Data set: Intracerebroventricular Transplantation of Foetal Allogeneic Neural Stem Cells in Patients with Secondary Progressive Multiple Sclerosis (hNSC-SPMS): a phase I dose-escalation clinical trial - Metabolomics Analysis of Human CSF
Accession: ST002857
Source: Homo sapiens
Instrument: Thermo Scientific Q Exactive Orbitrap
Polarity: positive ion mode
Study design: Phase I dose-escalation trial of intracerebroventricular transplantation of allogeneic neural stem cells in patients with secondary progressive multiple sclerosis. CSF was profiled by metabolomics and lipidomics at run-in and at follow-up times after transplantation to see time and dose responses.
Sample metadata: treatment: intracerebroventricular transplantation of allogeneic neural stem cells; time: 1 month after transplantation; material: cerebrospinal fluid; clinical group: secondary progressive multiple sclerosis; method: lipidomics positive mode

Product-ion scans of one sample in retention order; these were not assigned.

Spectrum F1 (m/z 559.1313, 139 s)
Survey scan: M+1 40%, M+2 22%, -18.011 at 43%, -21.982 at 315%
<peaks>
  <ion mz="264.127" intensity="1207"/>
  <ion mz="348.715" intensity="1127"/>
  <ion mz="427.492" intensity="1422"/>
  <ion mz="559.131" intensity="10000"/>
</peaks>

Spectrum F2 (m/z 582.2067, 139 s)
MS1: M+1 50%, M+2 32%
<peaks>
  <ion mz="71.957" intensity="6782"/>
  <ion mz="74.025" intensity="7778"/>
  <ion mz="156.036" intensity="10000"/>
  <ion mz="250.755" intensity="8086"/>
  <ion mz="346.020" intensity="7979"/>
</peaks>

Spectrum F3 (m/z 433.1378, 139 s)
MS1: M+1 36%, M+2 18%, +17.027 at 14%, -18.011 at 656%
<peaks>
  <ion mz="73.048" intensity="3008"/>
  <ion mz="91.058" intensity="10000"/>
  <ion mz="93.055" intensity="789"/>
  <ion mz="342.998" intensity="1398"/>
  <ion mz="344.977" intensity="3203"/>
  <ion mz="346.972" intensity="949"/>
  <ion mz="359.028" intensity="4561"/>
  <ion mz="402.962" intensity="834"/>
</peaks>

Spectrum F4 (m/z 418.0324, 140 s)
<peaks>
  <ion mz="73.048" intensity="3298"/>
  <ion mz="91.058" intensity="8730"/>
  <ion mz="92.057" intensity="2910"/>
  <ion mz="135.080" intensity="2368"/>
  <ion mz="191.106" intensity="10000"/>
  <ion mz="209.117" intensity="6597"/>
  <ion mz="346.976" intensity="2310"/>
  <ion mz="347.975" intensity="3699"/>
  <ion mz="358.068" intensity="5786"/>
  <ion mz="418.032" intensity="2384"/>
</peaks>

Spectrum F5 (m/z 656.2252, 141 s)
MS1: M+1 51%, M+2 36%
<peaks>
  <ion mz="61.890" intensity="4834"/>
  <ion mz="83.083" intensity="5044"/>
  <ion mz="91.058" intensity="7832"/>
  <ion mz="167.056" intensity="10000"/>
  <ion mz="246.785" intensity="5645"/>
  <ion mz="254.888" intensity="6792"/>
  <ion mz="269.081" intensity="6113"/>
  <ion mz="280.018" intensity="6870"/>
</peaks>

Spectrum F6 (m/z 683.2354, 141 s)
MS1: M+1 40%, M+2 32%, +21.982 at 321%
<peaks>
  <ion mz="59.061" intensity="10000"/>
  <ion mz="78.877" intensity="1564"/>
  <ion mz="133.882" intensity="1760"/>
  <ion mz="619.068" intensity="2197"/>
</peaks>

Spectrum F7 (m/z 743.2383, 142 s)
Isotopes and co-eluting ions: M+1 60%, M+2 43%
<peaks>
  <ion mz="59.061" intensity="10000"/>
  <ion mz="65.037" intensity="439"/>
  <ion mz="268.720" intensity="512"/>
  <ion mz="657.195" intensity="454"/>
  <ion mz="688.008" intensity="544"/>
</peaks>

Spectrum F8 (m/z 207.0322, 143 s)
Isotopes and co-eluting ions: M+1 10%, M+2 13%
<peaks>
  <ion mz="55.650" intensity="7544"/>
  <ion mz="67.721" intensity="7397"/>
  <ion mz="72.973" intensity="8311"/>
  <ion mz="74.049" intensity="7622"/>
  <ion mz="97.903" intensity="9653"/>
  <ion mz="138.400" intensity="8726"/>
  <ion mz="201.628" intensity="10000"/>
</peaks>

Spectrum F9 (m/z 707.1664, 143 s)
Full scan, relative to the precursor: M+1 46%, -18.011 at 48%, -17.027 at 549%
<peaks>
  <ion mz="51.894" intensity="7612"/>
  <ion mz="184.882" intensity="8794"/>
  <ion mz="184.899" intensity="9424"/>
  <ion mz="541.782" intensity="10000"/>
  <ion mz="619.346" intensity="9985"/>
</peaks>

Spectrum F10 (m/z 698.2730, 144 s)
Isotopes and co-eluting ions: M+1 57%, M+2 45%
<peaks>
  <ion mz="57.925" intensity="4241"/>
  <ion mz="88.113" intensity="10000"/>
  <ion mz="230.083" intensity="4231"/>
  <ion mz="369.094" intensity="4563"/>
</peaks>

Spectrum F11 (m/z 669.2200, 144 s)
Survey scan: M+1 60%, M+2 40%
<peaks>
  <ion mz="59.061" intensity="10000"/>
</peaks>

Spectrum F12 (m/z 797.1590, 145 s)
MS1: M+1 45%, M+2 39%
<peaks>
  <ion mz="70.949" intensity="8818"/>
  <ion mz="103.971" intensity="9248"/>
  <ion mz="142.904" intensity="9595"/>
  <ion mz="338.922" intensity="8813"/>
  <ion mz="593.868" intensity="10000"/>
  <ion mz="621.608" intensity="8877"/>
</peaks>

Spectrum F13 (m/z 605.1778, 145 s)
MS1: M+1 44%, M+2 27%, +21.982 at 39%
<peaks>
  <ion mz="50.959" intensity="7642"/>
  <ion mz="53.936" intensity="6211"/>
  <ion mz="53.983" intensity="7139"/>
  <ion mz="238.080" intensity="8872"/>
  <ion mz="413.062" intensity="9365"/>
  <ion mz="546.584" intensity="10000"/>
</peaks>

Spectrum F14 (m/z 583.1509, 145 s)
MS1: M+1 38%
<peaks>
  <ion mz="91.049" intensity="1781"/>
  <ion mz="91.058" intensity="10000"/>
  <ion mz="102.886" intensity="1959"/>
  <ion mz="250.304" intensity="1813"/>
  <ion mz="446.929" intensity="2006"/>
</peaks>

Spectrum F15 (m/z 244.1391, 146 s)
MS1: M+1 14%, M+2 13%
<peaks>
  <ion mz="101.009" intensity="1188"/>
  <ion mz="119.019" intensity="9844"/>
  <ion mz="137.029" intensity="7373"/>
  <ion mz="142.035" intensity="6465"/>
  <ion mz="160.046" intensity="3779"/>
  <ion mz="161.066" intensity="10000"/>
  <ion mz="179.076" intensity="7837"/>
  <ion mz="184.082" intensity="753"/>
  <ion mz="226.066" intensity="302"/>
  <ion mz="228.039" intensity="503"/>
</peaks>

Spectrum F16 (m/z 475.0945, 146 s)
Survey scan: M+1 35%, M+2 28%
<peaks>
  <ion mz="57.982" intensity="1589"/>
  <ion mz="66.000" intensity="1497"/>
  <ion mz="73.047" intensity="2181"/>
  <ion mz="91.058" intensity="10000"/>
  <ion mz="164.053" intensity="1785"/>
  <ion mz="164.068" intensity="1749"/>
  <ion mz="344.975" intensity="4517"/>
  <ion mz="415.036" intensity="4971"/>
  <ion mz="434.874" intensity="1917"/>
</peaks>

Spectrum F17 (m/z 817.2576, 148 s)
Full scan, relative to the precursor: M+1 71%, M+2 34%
<peaks>
  <ion mz="59.061" intensity="10000"/>
  <ion mz="180.217" intensity="573"/>
  <ion mz="202.880" intensity="677"/>
  <ion mz="295.118" intensity="605"/>
  <ion mz="555.817" intensity="624"/>
</peaks>

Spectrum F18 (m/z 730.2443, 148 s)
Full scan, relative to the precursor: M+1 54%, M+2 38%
<peaks>
  <ion mz="56.996" intensity="6001"/>
  <ion mz="70.981" intensity="7114"/>
  <ion mz="203.846" intensity="8701"/>
  <ion mz="292.306" intensity="8970"/>
  <ion mz="503.932" intensity="10000"/>
</peaks>

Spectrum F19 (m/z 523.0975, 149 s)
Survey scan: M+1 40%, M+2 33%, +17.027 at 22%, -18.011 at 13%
<peaks>
  <ion mz="73.047" intensity="1748"/>
  <ion mz="91.058" intensity="10000"/>
  <ion mz="138.950" intensity="581"/>
  <ion mz="167.055" intensity="2174"/>
  <ion mz="284.885" intensity="558"/>
  <ion mz="301.060" intensity="1065"/>
  <ion mz="303.057" intensity="1006"/>
  <ion mz="311.804" intensity="585"/>
  <ion mz="359.028" intensity="2974"/>
  <ion mz="418.994" intensity="715"/>
</peaks>

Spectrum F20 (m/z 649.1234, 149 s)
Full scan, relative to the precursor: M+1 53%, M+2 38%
<peaks>
  <ion mz="59.953" intensity="6304"/>
  <ion mz="81.030" intensity="6924"/>
  <ion mz="93.061" intensity="7847"/>
  <ion mz="94.065" intensity="6650"/>
  <ion mz="183.089" intensity="7939"/>
  <ion mz="307.117" intensity="8359"/>
  <ion mz="353.305" intensity="7773"/>
  <ion mz="638.314" intensity="10000"/>
</peaks>

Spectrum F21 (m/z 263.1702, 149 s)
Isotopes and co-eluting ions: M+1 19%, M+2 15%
<peaks>
  <ion mz="101.009" intensity="939"/>
  <ion mz="119.019" intensity="10000"/>
  <ion mz="137.030" intensity="5898"/>
  <ion mz="160.046" intensity="498"/>
  <ion mz="161.041" intensity="981"/>
  <ion mz="161.066" intensity="9004"/>
  <ion mz="179.053" intensity="744"/>
  <ion mz="179.076" intensity="8564"/>
</peaks>

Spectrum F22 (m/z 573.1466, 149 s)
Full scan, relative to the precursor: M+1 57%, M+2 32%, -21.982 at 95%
<peaks>
  <ion mz="57.924" intensity="853"/>
  <ion mz="91.058" intensity="1416"/>
  <ion mz="160.814" intensity="958"/>
  <ion mz="239.076" intensity="1306"/>
  <ion mz="240.077" intensity="1115"/>
  <ion mz="521.051" intensity="1042"/>
  <ion mz="573.146" intensity="10000"/>
</peaks>

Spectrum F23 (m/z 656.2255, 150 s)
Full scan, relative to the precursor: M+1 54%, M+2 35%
<peaks>
  <ion mz="91.058" intensity="10000"/>
  <ion mz="96.875" intensity="2170"/>
  <ion mz="108.127" intensity="2625"/>
  <ion mz="167.055" intensity="4470"/>
  <ion mz="168.061" intensity="2852"/>
  <ion mz="363.220" intensity="2583"/>
  <ion mz="409.467" intensity="3411"/>
</peaks>

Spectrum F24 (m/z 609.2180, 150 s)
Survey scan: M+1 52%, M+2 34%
<peaks>
  <ion mz="59.061" intensity="10000"/>
</peaks>

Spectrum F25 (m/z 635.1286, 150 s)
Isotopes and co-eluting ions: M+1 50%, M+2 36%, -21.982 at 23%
<peaks>
  <ion mz="60.025" intensity="1255"/>
  <ion mz="91.058" intensity="3345"/>
  <ion mz="524.510" intensity="1608"/>
  <ion mz="635.130" intensity="10000"/>
</peaks>

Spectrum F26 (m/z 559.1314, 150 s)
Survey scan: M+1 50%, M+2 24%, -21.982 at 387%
<peaks>
  <ion mz="81.042" intensity="2157"/>
  <ion mz="281.214" intensity="2688"/>
  <ion mz="289.322" intensity="2812"/>
  <ion mz="322.879" intensity="3147"/>
  <ion mz="363.831" intensity="2808"/>
  <ion mz="445.204" intensity="2388"/>
  <ion mz="559.130" intensity="10000"/>
</peaks>

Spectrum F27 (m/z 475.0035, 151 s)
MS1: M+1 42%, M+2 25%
<peaks>
  <ion mz="56.004" intensity="439"/>
  <ion mz="73.048" intensity="2074"/>
  <ion mz="91.058" intensity="10000"/>
  <ion mz="107.029" intensity="427"/>
  <ion mz="158.876" intensity="485"/>
  <ion mz="212.933" intensity="525"/>
  <ion mz="344.976" intensity="832"/>
  <ion mz="394.143" intensity="481"/>
  <ion mz="415.039" intensity="1112"/>
  <ion mz="475.002" intensity="1487"/>
</peaks>

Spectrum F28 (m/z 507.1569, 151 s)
<peaks>
  <ion mz="61.920" intensity="479"/>
  <ion mz="73.048" intensity="1879"/>
  <ion mz="91.058" intensity="10000"/>
  <ion mz="167.055" intensity="703"/>
  <ion mz="212.040" intensity="553"/>
  <ion mz="304.315" intensity="584"/>
  <ion mz="344.975" intensity="2625"/>
  <ion mz="418.900" intensity="709"/>
  <ion mz="437.969" intensity="746"/>
</peaks>

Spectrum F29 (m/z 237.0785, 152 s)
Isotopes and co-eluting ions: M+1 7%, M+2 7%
<peaks>
  <ion mz="52.404" intensity="576"/>
  <ion mz="57.413" intensity="585"/>
  <ion mz="70.856" intensity="546"/>
  <ion mz="75.621" intensity="593"/>
  <ion mz="76.384" intensity="573"/>
  <ion mz="121.509" intensity="708"/>
  <ion mz="130.509" intensity="640"/>
  <ion mz="153.573" intensity="733"/>
  <ion mz="223.063" intensity="2247"/>
  <ion mz="237.079" intensity="10000"/>
</peaks>

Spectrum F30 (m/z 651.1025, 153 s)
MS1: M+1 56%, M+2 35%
<peaks>
  <ion mz="65.988" intensity="2327"/>
  <ion mz="91.058" intensity="10000"/>
  <ion mz="143.021" intensity="2208"/>
  <ion mz="167.055" intensity="5469"/>
  <ion mz="190.007" intensity="2438"/>
  <ion mz="359.028" intensity="7407"/>
</peaks>
